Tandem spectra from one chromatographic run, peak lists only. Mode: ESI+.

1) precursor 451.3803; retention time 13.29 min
m/z,height
282.279,1000
283.282,135
284.283,30
310.309,284
311.313,62
328.322,155
329.321,33
413.261,21
449.264,151
451.375,184

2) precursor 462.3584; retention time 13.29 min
m/z,height
158.968,52
166.083,55
172.111,50
184.096,43
190.928,48
242.295,44
260.139,45
307.228,45
326.900,45
360.990,46
392.307,46
393.212,47
393.290,38
418.954,60
420.328,43
425.279,43
434.319,48
452.819,43
459.475,47
460.334,224
460.395,53
462.354,1000

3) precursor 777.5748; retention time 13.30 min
m/z,height
107.968,89
146.979,151
150.126,133
176.997,73
216.925,67
234.902,65
240.190,68
240.236,65
338.102,68
356.106,67
361.273,81
444.259,68
457.332,89
575.779,79
603.404,72
605.944,65
664.458,73
773.543,118
773.601,99
774.534,82
774.580,93
777.565,1000

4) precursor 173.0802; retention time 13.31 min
m/z,height
118.964,93
135.106,99
144.080,63
145.076,79
160.098,82
173.079,1000

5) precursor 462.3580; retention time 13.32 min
m/z,height
135.095,505
150.122,505
151.131,443
158.960,567
216.192,691
216.924,464
226.957,371
258.911,485
270.967,423
293.187,413
342.909,557
358.306,433
375.270,413
393.206,413
407.372,454
418.367,382
419.304,433
419.336,1000
424.348,371
452.323,485
459.325,619
460.316,536

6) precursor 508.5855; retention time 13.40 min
m/z,height
116.049,33
150.126,58
173.097,33
180.175,49
242.840,36
256.305,45
270.309,62
306.896,33
313.200,31
350.040,39
406.272,36
445.333,33
464.317,44
466.326,32
467.328,41
469.201,40
505.387,33
506.187,37
506.373,36
506.468,35
506.541,38
508.578,1000

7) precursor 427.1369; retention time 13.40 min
m/z,height
107.084,136
116.053,246
128.143,1000
129.145,248
139.135,119
140.137,123
172.116,618
204.090,248
226.951,159
234.036,123
238.055,154
244.960,139
262.252,148
287.180,132
296.026,132
320.000,121
339.351,168
340.184,172
363.189,125
425.304,132
425.375,166
427.136,349

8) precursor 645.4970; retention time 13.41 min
m/z,height
150.127,376
172.116,112
200.954,121
226.954,139
235.918,134
252.885,114
254.117,109
282.123,153
287.899,150
301.049,116
333.238,116
340.366,141
438.847,109
468.322,114
511.912,130
545.003,116
604.397,123
642.511,114
643.394,132
643.523,132
643.594,178
645.490,1000

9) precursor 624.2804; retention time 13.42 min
m/z,height
135.106,60
150.126,139
158.962,61
184.115,107
227.923,66
254.930,60
270.974,63
325.089,61
352.897,75
352.965,119
393.976,135
407.175,64
413.979,82
415.976,111
455.989,125
477.987,173
540.002,251
541.007,71
558.016,215
585.430,65
622.027,1000
624.281,105

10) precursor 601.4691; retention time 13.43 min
m/z,height
135.004,83
150.127,77
150.152,66
156.138,77
162.130,90
172.124,64
172.979,59
173.079,59
204.088,70
218.137,72
226.960,66
245.087,64
315.165,64
363.322,60
434.343,66
531.870,77
543.458,60
568.391,64
598.538,68
599.486,161
599.563,68
601.465,1000

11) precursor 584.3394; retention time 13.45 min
m/z,height
150.128,191
156.138,140
172.128,151
217.091,125
254.252,169
268.081,193
282.279,985
283.283,180
285.240,116
300.288,542
341.266,197
362.928,116
363.243,162
366.085,118
395.217,256
455.186,221
529.387,120
538.517,404
543.457,235
545.017,120
582.404,243
584.332,1000

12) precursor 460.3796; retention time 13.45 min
m/z,height
136.010,251
151.005,177
158.963,222
169.054,198
199.095,185
200.956,239
261.180,206
265.933,161
265.962,173
281.148,202
326.950,243
349.128,144
393.204,156
416.968,161
417.323,255
418.363,193
418.396,226
457.312,412
457.446,198
458.345,173
458.379,161
460.374,1000

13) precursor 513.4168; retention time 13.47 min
m/z,height
135.005,50
167.016,60
175.035,52
200.200,59
213.244,49
226.946,88
230.267,53
243.939,47
256.264,49
257.264,48
270.978,61
284.263,53
464.900,54
467.357,48
473.374,49
475.323,81
494.329,50
510.314,133
510.479,50
510.586,88
511.590,68
513.411,1000

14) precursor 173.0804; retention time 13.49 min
m/z,height
119.059,68
134.095,46
144.075,73
156.088,66
160.101,40
173.078,1000

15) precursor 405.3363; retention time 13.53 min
m/z,height
135.002,615
137.037,158
158.101,143
163.143,174
182.116,234
184.073,528
186.132,158
187.152,155
200.950,219
265.264,238
270.982,200
279.212,196
291.897,140
349.173,196
362.170,151
362.341,344
363.331,200
364.902,185
369.811,174
386.306,151
403.300,158
405.330,1000

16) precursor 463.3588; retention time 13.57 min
m/z,height
117.055,22
134.999,55
149.022,21
158.963,32
214.260,58
241.131,24
242.284,50
258.914,27
271.987,24
292.298,25
293.173,45
296.241,26
415.194,32
421.266,22
428.762,22
443.319,38
445.488,24
460.314,25
460.388,33
461.338,127
461.391,25
463.354,1000

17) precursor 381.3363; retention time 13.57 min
m/z,height
130.063,103
158.961,60
174.940,60
216.087,85
219.187,80
219.208,120
226.951,188
243.936,60
295.194,62
309.264,128
312.971,78
315.006,95
341.212,97
378.976,47
379.299,167
381.332,1000

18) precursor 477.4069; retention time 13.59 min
m/z,height
135.004,103
158.963,83
182.181,93
226.953,70
228.229,156
242.245,90
256.265,70
282.277,80
284.302,109
312.324,67
313.320,76
339.282,69
341.716,73
347.194,73
434.348,97
435.315,76
437.352,119
445.161,82
463.400,73
475.327,238
475.391,120
477.402,1000

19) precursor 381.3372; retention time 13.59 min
m/z,height
135.007,628
150.126,384
158.960,1000
167.990,535
170.993,733
175.958,616
189.235,767
199.174,616
214.968,546
265.161,360
266.072,604
305.163,791
314.989,465
315.017,639
324.350,581
333.191,651
338.333,698
348.326,581
350.115,581
378.179,395
379.199,418
379.312,407

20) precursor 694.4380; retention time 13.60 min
m/z,height
150.126,336
158.964,137
196.111,94
211.131,107
217.108,157
226.952,157
343.219,107
410.262,105
424.138,1000
425.146,267
426.144,94
427.134,94
489.897,120
629.473,94
691.350,101
691.472,109
692.156,96
692.400,116
692.465,121
692.517,168
692.606,173
694.432,418

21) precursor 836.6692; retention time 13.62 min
m/z,height
146.982,178
150.129,204
173.079,252
174.082,108
174.128,104
185.081,139
226.952,234
336.930,106
441.285,100
484.306,108
494.563,143
514.871,106
652.599,217
655.598,113
702.835,108
729.507,119
737.479,122
776.575,141
817.557,104
820.433,124
834.545,121
836.665,1000

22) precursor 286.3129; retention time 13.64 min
m/z,height
145.109,111
166.986,91
217.127,103
218.116,99
231.086,105
266.215,89
268.307,93
270.116,69
284.294,113
286.310,1000

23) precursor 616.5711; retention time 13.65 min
m/z,height
135.106,164
144.078,142
150.128,412
151.128,140
172.119,157
173.076,142
199.128,188
217.106,227
317.221,145
344.252,140
371.279,178
449.172,145
461.363,145
466.550,154
481.389,140
560.515,154
582.422,152
613.443,385
614.413,207
614.455,280
614.572,299
616.570,1000

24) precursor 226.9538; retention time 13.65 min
m/z,height
90.980,641
99.969,487
103.946,833
116.947,718
158.967,782
163.145,500
163.962,757
166.156,526
167.181,615
170.081,538
182.899,615
184.206,1000
185.107,718
194.789,526
196.091,795
208.166,449
210.111,590
225.126,500
225.147,346

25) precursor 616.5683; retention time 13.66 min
m/z,height
136.110,199
150.130,226
151.133,252
167.988,119
173.073,150
173.960,117
222.085,122
270.977,115
311.312,135
321.172,128
410.863,128
411.068,128
439.366,122
481.917,117
552.225,128
569.488,179
613.456,179
613.519,119
613.926,142
614.561,181
614.602,206
616.562,1000

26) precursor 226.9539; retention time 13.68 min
m/z,height
98.965,766
111.118,584
126.960,455
142.161,779
143.956,961
158.958,506
166.151,649
169.142,662
183.097,506
185.099,610
187.005,338
187.105,675
196.110,1000
210.123,714
225.138,766
225.165,714

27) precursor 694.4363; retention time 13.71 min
m/z,height
135.007,58
150.127,156
156.139,70
189.165,57
200.958,109
218.919,78
220.004,56
226.948,71
368.071,111
396.153,122
398.167,107
424.139,1000
425.146,214
526.115,68
560.499,75
589.136,58
654.095,60
691.464,58
691.495,83
692.096,86
692.467,74
694.429,461

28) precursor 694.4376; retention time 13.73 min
m/z,height
150.125,97
151.131,101
156.130,65
217.109,69
232.183,63
328.279,68
368.080,87
393.111,104
396.146,198
397.143,74
398.157,73
424.141,1000
425.139,326
426.144,110
428.148,73
560.497,219
561.492,92
628.319,78
661.389,63
690.580,63
692.584,71
694.431,526

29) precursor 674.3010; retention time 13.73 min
m/z,height
107.969,205
150.128,352
156.144,346
164.148,198
172.112,191
179.137,205
200.957,191
210.091,453
250.124,336
261.103,208
270.974,218
272.989,195
282.095,732
283.101,201
284.100,205
292.207,198
300.108,188
309.989,228
314.067,1000
363.922,232
671.548,235
672.642,399

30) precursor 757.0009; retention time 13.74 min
m/z,height
88.024,343
146.983,379
150.126,952
183.211,314
184.074,526
217.095,325
219.936,337
226.952,325
286.997,308
335.254,349
420.874,331
469.900,314
551.504,314
619.532,455
713.359,521
713.656,319
748.040,384
753.377,367
753.555,314
754.658,396
755.401,314
757.000,1000

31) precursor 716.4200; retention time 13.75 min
m/z,height
134.072,158
137.007,144
140.137,146
150.128,492
151.128,264
174.091,132
174.951,144
176.134,151
187.116,137
226.969,151
327.199,135
415.253,197
416.244,172
447.229,274
512.137,151
532.536,132
577.534,269
578.527,237
714.590,188
714.642,155
714.659,218
716.412,1000

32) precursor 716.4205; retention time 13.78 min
m/z,height
95.089,139
123.113,154
135.007,154
148.931,147
150.127,609
151.125,147
174.125,147
189.138,139
199.182,137
299.165,227
310.845,139
311.007,142
443.211,176
448.232,176
577.515,350
578.546,230
614.938,176
648.564,137
713.664,352
714.531,152
714.627,215
716.410,1000

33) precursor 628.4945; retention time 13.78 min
m/z,height
135.011,84
135.105,170
150.128,332
151.115,99
151.133,143
173.077,212
196.992,78
216.916,88
217.103,94
226.945,81
269.223,91
324.164,84
352.895,80
560.499,1000
561.405,77
561.499,410
563.457,101
625.042,100
625.398,80
625.523,128
626.573,194
628.496,87

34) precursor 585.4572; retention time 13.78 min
m/z,height
116.056,234
135.000,215
150.127,625
173.081,223
179.180,242
191.065,219
226.951,211
264.258,266
282.277,219
301.119,262
329.135,227
334.114,312
362.913,215
463.275,234
520.505,281
542.442,215
582.484,305
582.597,324
582.626,215
583.434,594
583.491,1000
585.450,980

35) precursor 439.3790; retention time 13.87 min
m/z,height
123.117,455
129.990,388
134.999,388
177.126,463
186.219,433
202.173,388
216.920,321
273.897,381
282.313,314
287.024,328
301.139,388
304.981,358
353.354,411
365.190,321
381.346,508
394.366,351
403.316,328
418.268,627
419.258,314
419.323,388
421.359,470
437.236,1000

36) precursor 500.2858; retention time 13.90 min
m/z,height
131.074,89
159.968,100
183.117,82
221.082,84
226.953,235
230.100,90
252.182,95
293.111,82
310.308,302
312.313,82
362.924,93
365.297,84
367.136,95
383.229,84
389.249,84
431.332,85
459.315,244
460.324,110
461.338,590
462.338,277
497.570,305
500.281,1000

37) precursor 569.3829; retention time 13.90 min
m/z,height
122.060,191
150.126,316
197.114,162
260.076,296
264.269,190
282.279,719
283.283,165
300.288,327
310.306,605
311.314,134
328.322,506
329.323,194
362.914,253
397.257,125
527.420,154
529.427,134
530.523,264
531.536,133
549.547,136
566.571,213
567.577,145
569.376,1000

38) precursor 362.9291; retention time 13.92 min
m/z,height
129.985,109
150.126,268
158.966,839
159.106,102
167.995,116
176.970,109
226.949,1000
227.065,70
227.956,95
228.910,61
228.970,57
241.004,73
288.233,100
317.150,93
320.138,120
335.151,109
349.340,123
350.166,68
360.343,114
360.369,127
361.356,105
361.390,61

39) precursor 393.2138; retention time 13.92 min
m/z,height
134.095,353
151.091,79
158.963,104
166.112,108
184.077,91
226.946,115
251.169,99
261.144,115
268.962,97
322.254,99
323.254,79
378.197,62
391.160,75
391.191,110
391.223,95
391.317,117
391.366,143
393.209,1000

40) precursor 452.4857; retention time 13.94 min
m/z,height
129.981,76
195.122,66
214.216,56
218.916,49
220.105,67
228.234,244
229.235,53
236.117,48
256.262,110
283.174,48
296.293,51
315.218,67
365.130,61
379.255,62
382.292,55
393.225,59
409.330,58
411.350,53
449.378,67
450.344,46
450.412,56
452.482,1000

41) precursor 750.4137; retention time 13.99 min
m/z,height
136.111,53
150.129,136
156.142,56
173.080,81
474.935,55
611.534,59
627.534,54
647.541,49
693.346,80
696.356,63
709.379,1000
709.495,55
710.387,369
711.384,486
712.382,249
747.530,63
748.511,54
748.531,69
748.555,49
748.573,101
748.615,52
750.406,50

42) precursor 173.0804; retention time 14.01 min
m/z,height
135.106,118
146.091,42
156.083,46
159.095,42
160.094,44
173.079,1000

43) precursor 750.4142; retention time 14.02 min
m/z,height
97.065,34
150.107,34
150.128,170
151.134,55
152.128,37
164.010,36
300.039,34
323.151,39
502.871,34
653.317,53
693.339,74
694.343,64
709.379,1000
709.499,44
710.382,419
711.380,530
712.381,320
713.382,76
747.578,41
747.827,43
748.537,78
750.422,41

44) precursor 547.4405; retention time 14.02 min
m/z,height
136.110,285
150.129,686
151.130,419
167.988,349
216.925,314
217.080,337
265.965,349
270.228,285
293.242,343
296.297,302
324.329,302
342.876,296
397.912,320
464.484,296
479.365,314
501.439,296
505.444,430
508.545,634
510.378,302
544.475,331
545.366,1000
545.486,395

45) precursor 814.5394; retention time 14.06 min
m/z,height
135.102,232
150.128,1000
151.131,261
156.140,145
184.075,277
186.089,133
222.981,178
278.253,142
347.161,161
352.954,130
492.555,230
530.307,140
678.921,137
743.588,154
748.529,142
756.577,197
775.562,168
782.769,156
811.524,137
812.549,166
813.000,154
814.534,739

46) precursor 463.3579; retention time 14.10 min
m/z,height
135.005,181
150.124,261
158.964,200
191.175,206
195.056,210
214.251,152
215.180,194
226.956,316
240.272,200
242.283,268
262.939,158
270.309,174
293.144,158
316.297,229
381.258,223
422.346,177
443.315,165
461.285,171
461.341,471
461.398,458
461.747,190
463.354,1000

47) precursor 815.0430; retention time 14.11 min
m/z,height
150.128,1000
151.127,106
174.107,110
184.072,129
202.992,102
217.109,121
217.159,121
232.911,119
270.980,115
279.975,108
313.207,101
321.229,114
341.985,117
443.923,104
492.538,121
678.910,127
747.583,130
811.540,106
811.573,140
811.617,151
811.671,162
812.678,106

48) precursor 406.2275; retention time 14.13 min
m/z,height
107.088,85
135.008,184
136.023,86
166.989,108
167.993,1000
168.997,151
169.995,137
184.074,170
184.894,105
215.175,77
218.922,91
224.944,73
228.901,96
239.163,102
270.974,133
338.684,77
348.322,74
382.928,80
389.316,77
404.253,82
404.293,74
404.425,100

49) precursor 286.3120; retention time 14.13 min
m/z,height
216.919,98
217.102,96
231.113,149
240.103,88
247.183,116
268.294,132
270.132,77
272.128,139
283.137,65
284.294,116
284.331,132
286.312,1000

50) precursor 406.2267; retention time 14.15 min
m/z,height
116.056,106
135.004,139
149.131,73
150.126,87
166.984,81
167.993,1000
168.996,176
169.948,103
173.076,90
215.181,78
255.216,86
256.250,100
258.284,92
270.978,153
283.241,106
335.275,114
362.989,98
363.303,86
368.974,73
404.254,83
404.325,81
406.224,654

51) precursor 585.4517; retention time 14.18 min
m/z,height
135.004,83
150.129,152
209.042,84
210.227,92
221.145,84
230.198,80
234.030,79
243.936,80
270.977,127
316.230,86
332.955,132
349.162,79
511.380,169
517.960,84
536.517,79
539.443,132
542.417,80
543.446,99
582.501,137
583.428,109
583.514,149
585.449,1000

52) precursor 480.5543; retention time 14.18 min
m/z,height
116.049,99
125.095,93
136.112,88
145.090,90
196.127,105
197.960,95
217.095,116
224.237,99
226.950,147
242.292,126
270.313,112
286.311,95
364.891,99
403.374,107
422.354,109
422.440,116
439.146,95
458.401,90
477.383,105
478.383,114
478.431,116
480.548,1000

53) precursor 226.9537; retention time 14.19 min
m/z,height
90.978,757
128.141,351
158.962,1000
167.145,568
170.078,423
184.206,955
185.216,397
197.101,279
208.169,306
211.134,513
217.124,378
225.139,946

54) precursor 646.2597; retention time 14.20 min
m/z,height
150.070,142
150.128,650
226.951,134
256.259,125
261.126,153
264.272,153
300.204,125
356.192,123
359.223,230
362.924,203
420.258,119
444.934,119
547.320,115
627.455,230
643.419,186
643.508,253
643.595,159
644.437,220
644.500,144
644.534,268
644.607,151
646.251,1000

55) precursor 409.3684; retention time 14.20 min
m/z,height
135.005,114
143.088,97
147.113,88
150.126,174
163.140,76
173.118,88
185.143,83
206.893,93
221.169,78
251.179,79
254.190,78
257.227,110
270.977,79
271.981,72
311.273,103
340.959,100
352.102,91
356.373,72
365.918,83
394.371,102
407.358,88
409.364,1000

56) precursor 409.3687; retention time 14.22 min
m/z,height
135.003,523
142.123,110
161.128,110
175.030,102
184.080,92
184.891,112
189.161,116
202.988,108
211.134,130
213.154,110
231.213,80
240.190,80
264.270,156
270.978,116
280.118,122
283.244,94
339.307,84
344.056,84
394.371,90
407.316,90
407.363,120
409.365,1000

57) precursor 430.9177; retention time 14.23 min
m/z,height
125.133,92
128.145,81
136.110,92
145.066,85
150.002,86
158.960,180
163.110,111
165.092,203
165.982,85
167.997,113
191.104,162
219.137,102
226.951,1000
227.963,77
228.958,113
245.069,90
362.925,150
390.371,283
391.374,150
393.170,88
428.349,92
429.372,266

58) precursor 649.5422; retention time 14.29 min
m/z,height
150.126,346
238.911,118
264.265,179
265.269,171
282.276,105
310.303,167
311.301,107
323.255,229
345.201,116
374.199,127
399.983,107
476.297,105
576.505,104
588.407,109
632.643,105
646.528,118
646.636,118
647.461,376
647.518,408
647.560,169
647.621,104
649.538,1000

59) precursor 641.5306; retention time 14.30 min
m/z,height
95.085,142
136.121,116
150.127,1000
156.130,122
217.100,116
226.952,120
255.127,130
313.038,124
331.141,120
339.350,162
367.076,144
374.191,118
392.196,118
489.271,116
597.466,120
599.476,338
600.413,122
624.434,142
638.569,210
639.535,134
639.567,232
639.647,142

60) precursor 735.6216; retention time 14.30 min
m/z,height
105.079,174
150.128,443
151.135,185
158.963,261
184.073,280
203.069,182
211.099,171
226.953,242
258.901,160
362.234,168
369.299,155
430.908,280
575.540,158
633.533,171
691.402,304
693.585,391
732.556,217
732.633,217
732.835,236
733.565,332
733.615,543
735.616,1000

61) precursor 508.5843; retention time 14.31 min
m/z,height
121.099,47
147.120,47
226.954,46
236.925,49
239.961,38
246.086,40
265.965,52
270.316,47
270.982,54
271.334,45
372.319,38
465.370,67
469.292,54
469.335,109
470.348,40
490.368,38
490.540,45
505.443,54
505.532,51
505.955,53
506.459,68
508.578,1000

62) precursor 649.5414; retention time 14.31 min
m/z,height
134.021,122
136.112,106
147.116,112
150.128,1000
172.114,155
173.075,112
173.126,129
226.949,258
264.269,136
268.213,127
283.258,108
361.247,110
362.924,110
379.914,108
447.893,105
606.395,112
609.501,129
610.436,119
646.627,232
647.451,182
647.621,209
649.544,611

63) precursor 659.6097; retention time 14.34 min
m/z,height
136.117,218
149.136,128
150.126,1000
151.127,216
172.119,140
200.181,117
200.953,113
353.059,109
357.215,183
362.333,115
371.352,123
377.351,109
380.322,125
390.893,119
406.947,119
422.358,121
588.543,109
615.540,160
618.485,105
621.320,109
656.571,158
657.595,193

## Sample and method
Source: Fusobacterium nucleatum
Mass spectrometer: maXis
This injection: material: biofilm extract
Dataset: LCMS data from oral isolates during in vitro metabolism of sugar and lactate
